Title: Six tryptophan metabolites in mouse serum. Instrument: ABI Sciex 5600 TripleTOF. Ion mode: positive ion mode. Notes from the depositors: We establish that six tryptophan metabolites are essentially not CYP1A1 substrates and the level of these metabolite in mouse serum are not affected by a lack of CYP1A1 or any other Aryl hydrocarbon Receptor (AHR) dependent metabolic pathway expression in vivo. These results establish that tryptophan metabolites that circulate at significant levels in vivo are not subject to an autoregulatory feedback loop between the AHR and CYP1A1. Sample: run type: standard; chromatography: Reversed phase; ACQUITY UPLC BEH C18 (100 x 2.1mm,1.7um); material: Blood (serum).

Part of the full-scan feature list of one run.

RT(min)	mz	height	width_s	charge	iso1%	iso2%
16.24	583.3253	5.9e2	29	-	-	-
16.24	387.1625	5.1e2	17	-	-	-
16.28	790.0472	1.2e3	12	-	-	-
16.28	866.5237	1.1e3	26	-	-	-
16.28	762.5011	1.0e3	83	-	-	-
16.28	707.5374	8.9e2	43	-	-	-
16.28	928.4924	7.9e2	26	-	-	-
16.32	875.5806	1.2e3	36	-	-	-
16.32	865.5250	1.1e3	26	-	-	-
16.32	871.5483	8.4e2	40	-	-	-
16.32	846.6042	7.2e2	29	-	-	-
16.36	809.0802	1.2e3	14	-	-	-
16.36	819.0667	1.1e3	40	-	-	-
16.36	833.0362	1.0e3	21	-	-	-
16.39	764.5207	1.1e3	36	-	-	-
16.39	420.2523	9.3e2	38	-	-	-
16.39	811.5296	8.8e2	24	-	-	-
16.39	866.5837	6.4e2	14	-	-	-
16.39	480.3348	5.6e2	40	-	-	-
16.39	405.7655	4.7e2	24	-	-	-
16.43	837.5387	1.2e3	26	-	-	-
16.43	803.5608	1.2e3	50	-	-	-
16.43	759.1710	1.0e3	12	-	-	-
16.43	799.0353	9.9e2	38	-	-	-
16.43	824.0421	9.2e2	26	-	-	-
16.43	721.5562	5.8e2	14	-	-	-
16.47	718.5781	1.0e3	29	-	-	-
16.47	906.4991	9.1e2	52	-	-	-
16.47	826.5625	8.4e2	19	-	-	-
16.47	438.3804	8.1e2	17	-	-	-
16.51	446.2665	1.1e3	67	-	-	-
16.51	409.7523	9.2e2	74	-	-	-
16.51	273.1647	7.2e2	19	-	-	-
16.51	883.4852	6.3e2	21	-	-	-
16.51	926.4814	5.5e2	21	-	-	-
16.51	834.4713	4.7e2	19	-	-	-
16.55	838.5614	1.3e3	21	-	-	-
16.55	889.5172	9.0e2	21	-	-	-
16.55	837.0612	6.8e2	24	-	-	-
16.55	691.4719	4.5e2	21	-	-	-
16.59	899.5030	1.0e3	24	-	-	-
16.59	706.4649	9.7e2	12	-	-	-
16.59	184.9851	6.2e2	19	-	-	-
16.59	443.3327	5.9e2	24	-	-	-
16.63	850.4613	1.3e3	36	-	-	-
16.63	813.0505	1.1e3	17	2	140	-
16.63	820.5288	9.5e2	29	-	-	-
16.63	860.6054	8.7e2	24	-	-	-
16.63	361.2712	7.6e2	24	-	-	-
16.63	85.9403	6.0e2	43	-	-	-
16.63	115.9638	4.4e2	26	-	-	-
16.67	792.0575	1.3e3	24	-	-	-
16.67	790.0344	1.2e3	14	-	-	-
16.67	421.7571	1.2e3	36	1	43	-
16.67	896.5610	1.1e3	43	-	-	-
16.67	849.5513	1.1e3	29	-	-	-
16.67	413.2600	5.5e2	14	-	-	-
16.71	886.5081	1.1e3	21	-	-	-
16.71	849.5085	5.9e2	26	-	-	-
16.75	182.9614	9.0e2	178	-	-	-
16.75	319.1602	8.3e2	86	-	-	-
16.75	746.4933	7.0e2	24	-	-	-
16.83	838.6129	1.1e3	19	-	-	-
16.83	99.9687	6.5e2	17	-	-	-
16.87	407.2530	1.1e3	21	-	-	-
16.87	845.5277	7.0e2	31	-	-	-
16.91	849.5819	1.0e3	31	-	-	-
16.91	764.5542	9.6e2	33	-	-	-
16.91	389.2535	7.7e2	50	-	-	-
16.95	406.2536	1.1e3	38	-	-	-
16.95	496.3356	8.0e2	19	-	-	-
16.95	90.5069	6.6e2	21	-	-	-
16.99	385.1675	1.2e3	14	-	-	-
16.99	881.4834	1.1e3	59	-	-	-
16.99	690.4656	9.4e2	26	-	-	-
17.03	790.0498	1.2e3	14	-	-	-
17.03	228.1958	1.1e3	102	-	-	-
17.07	397.1814	1.2e3	29	-	-	-
17.07	126.9626	1.2e3	83	-	-	-
17.07	822.0356	1.1e3	19	-	-	-
17.07	848.4988	7.8e2	24	-	-	-
17.15	436.2700	1.1e3	17	-	-	-
17.19	767.5460	1.2e3	17	-	-	-
17.19	136.1123	6.7e2	31	-	-	-
17.23	838.5027	1.2e3	12	-	-	-
17.23	784.6513	1.1e3	14	-	-	-
17.23	818.5121	7.0e2	19	-	-	-
17.27	784.0775	1.2e3	14	-	-	-
17.27	777.5900	4.3e2	17	-	-	-
17.27	99.9696	3.2e2	21	-	-	-
17.31	392.2288	1.2e3	26	-	-	-
17.31	108.0802	8.1e2	290	-	-	-
17.38	798.5269	9.2e2	26	-	-	-
17.38	389.9877	3.9e2	21	-	-	-
17.46	213.1083	8.5e2	19	-	-	-
17.46	756.5875	8.0e2	21	-	-	-
17.46	67.0226	4.5e2	29	-	-	-
17.50	796.5226	1.2e3	10	-	-	-
17.50	315.1823	6.5e2	29	-	-	-
17.54	228.1956	1.2e3	19	-	-	-
17.54	97.9998	6.7e2	24	-	-	-
17.58	182.9651	4.3e2	14	-	-	-
17.62	338.3400	1.1e3	24	-	-	-
17.62	273.1661	9.0e2	26	-	-	-
17.62	69.9934	5.8e2	48	-	-	-
17.66	143.9588	1.1e3	78	-	-	-
17.66	84.9937	7.8e2	55	-	-	-
17.70	757.5368	1.2e3	36	-	-	-
17.70	813.0406	6.2e2	24	-	-	-
17.74	384.2314	5.7e2	50	-	-	-
17.74	78.9990	4.5e2	48	-	-	-
17.78	60.0448	9.0e2	29	-	-	-
17.78	108.0798	8.3e2	10	-	-	-
17.78	303.2180	5.1e2	14	-	-	-
17.78	122.9611	4.5e2	36	-	-	-
17.82	84.9969	6.1e2	17	-	-	-
17.82	90.5068	4.9e2	31	-	-	-
17.82	385.5977	2.9e2	19	-	-	-
17.86	409.2461	1.3e3	21	-	-	-
17.90	387.5497	5.7e2	29	-	-	-
17.90	84.9590	4.7e2	24	-	-	-
17.94	150.1284	8.0e2	19	-	-	-
17.94	97.9984	5.8e2	10	-	-	-
18.02	812.0467	1.2e3	24	-	-	-
18.02	799.5202	1.1e3	21	-	-	-
18.14	406.2516	1.2e3	29	-	-	-
18.14	143.9583	1.1e3	26	-	-	-
18.14	309.1306	1.0e3	17	-	-	-
18.18	99.9688	9.5e2	21	-	-	-
18.18	436.7759	6.9e2	19	-	-	-
18.22	123.0991	8.9e2	21	-	-	-
18.33	877.6041	9.7e2	21	-	-	-
18.33	100.9552	4.4e2	12	-	-	-
18.37	812.5370	1.2e3	12	-	-	-
18.41	98.9615	1.0e3	24	-	-	-
18.41	126.9579	8.2e2	19	-	-	-
18.45	213.1105	1.1e3	19	-	-	-
18.45	108.0807	8.3e2	14	-	-	-
18.49	795.5390	1.0e3	33	-	-	-
18.49	819.5210	8.4e2	26	-	-	-
18.53	392.2249	1.0e3	17	-	-	-
18.53	97.9996	5.8e2	17	-	-	-
18.57	899.4992	8.8e2	36	-	-	-
18.61	757.6021	1.2e3	19	-	-	-
18.61	341.1571	8.1e2	19	-	-	-
18.61	145.9539	4.4e2	14	-	-	-
18.61	387.8852	4.3e2	24	-	-	-
18.61	385.3206	4.3e2	19	-	-	-
18.61	99.9701	3.3e2	19	-	-	-
18.65	60.0439	8.2e2	40	-	-	-
18.69	806.0480	1.2e3	17	-	-	-
18.69	762.0723	6.3e2	14	-	-	-
18.73	243.8855	7.4e2	26	-	-	-
18.73	387.5506	5.7e2	43	-	-	-
18.77	496.3407	1.1e3	36	-	-	-
18.77	143.9599	7.9e2	26	-	-	-
18.77	150.1280	5.4e2	17	-	-	-
18.85	383.9575	8.6e2	38	-	-	-
18.85	84.9935	6.7e2	31	-	-	-
18.89	90.5069	5.2e2	21	-	-	-
18.93	801.0472	1.2e3	50	-	-	-
18.93	373.2183	7.0e2	21	-	-	-
18.97	802.5476	1.2e3	14	-	-	-
18.97	820.5342	8.4e2	24	-	-	-
19.01	858.6087	1.1e3	19	-	-	-
19.01	384.2303	1.0e3	31	-	-	-
19.01	61.0078	3.4e2	21	-	-	-
19.01	241.1045	2.3e2	19	-	-	-
19.05	423.7698	1.2e3	26	2	75	-
19.05	822.6090	1.2e3	14	-	-	-
19.05	782.0837	9.5e2	21	-	-	-
19.05	792.0365	8.2e2	36	-	-	-
19.13	504.3449	1.1e3	14	-	-	-
19.13	257.1371	5.9e2	24	-	-	-
19.17	814.5477	1.2e3	19	-	-	-
19.17	821.5326	9.3e2	14	-	-	-
19.17	883.4901	9.1e2	10	-	-	-
19.21	273.1673	8.9e2	14	-	-	-
19.21	60.0442	7.1e2	26	-	-	-
19.25	369.3571	6.4e2	17	-	-	-
19.25	313.9077	5.9e2	14	-	-	-
19.25	56.0107	2.7e2	26	-	-	-
19.29	496.3396	1.0e3	10	-	-	-
19.29	431.2601	5.5e2	14	-	-	-
19.29	137.9657	2.2e2	17	-	-	-
19.32	213.1094	6.3e2	19	-	-	-
19.32	466.2182	3.4e2	10	-	-	-
19.36	418.7484	8.0e2	24	-	-	-
19.36	575.5042	5.9e2	12	-	-	-
19.36	197.0777	1.9e2	14	-	-	-
19.44	61.0395	1.5e2	24	-	-	-
19.48	301.1641	1.9e2	10	-	-	-
19.52	172.9565	8.7e2	21	-	-	-
19.52	239.8883	6.8e2	21	-	-	-
19.52	284.8346	6.6e2	24	-	-	-
19.52	348.7839	5.8e2	14	-	-	-
19.52	212.8806	5.5e2	26	-	-	-
19.52	274.8577	5.3e2	21	-	-	-
19.52	214.8903	4.0e2	21	-	-	-
19.52	360.8089	3.6e2	10	-	-	-
